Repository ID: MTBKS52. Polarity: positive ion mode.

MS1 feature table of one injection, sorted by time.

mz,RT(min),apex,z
535.492,17.66,4.9e1,-
506.461,17.66,3.5e1,-
639.557,17.66,3.2e1,-
694.494,17.66,3.2e1,-
657.605,17.67,6.1e1,-
628.559,17.67,5.8e1,-
563.522,17.67,4.9e1,-
508.482,17.67,4.4e1,-
739.690,17.67,3.1e1,-
362.925,17.67,2.9e1,-
802.757,17.67,2.8e1,-
659.607,17.67,6.0e1,-
553.545,17.67,5.9e1,-
565.544,17.67,5.7e1,-
679.681,17.67,4.8e1,-
736.701,17.67,4.4e1,-
520.479,17.67,4.1e1,-
506.472,17.67,2.8e1,-
819.616,17.67,1.5e1,-
197.972,17.67,1.4e1,-
720.704,17.68,6.0e1,-
697.641,17.68,5.3e1,-
766.720,17.68,3.3e1,-
763.705,17.68,2.7e1,-
718.694,17.69,5.8e1,-
611.620,17.69,5.0e1,-
653.668,17.69,4.3e1,-
726.665,17.69,4.1e1,-
505.446,17.69,2.7e1,-
527.525,17.69,2.2e1,-
642.579,17.70,6.4e1,-
627.545,17.70,5.4e1,-
625.638,17.70,3.9e1,-
493.438,17.70,2.4e1,-
614.557,17.71,5.9e1,-
687.638,17.71,5.4e1,-
750.512,17.71,4.7e1,-
532.461,17.71,3.8e1,-
542.541,17.71,3.4e1,-
752.527,17.71,3.2e1,-
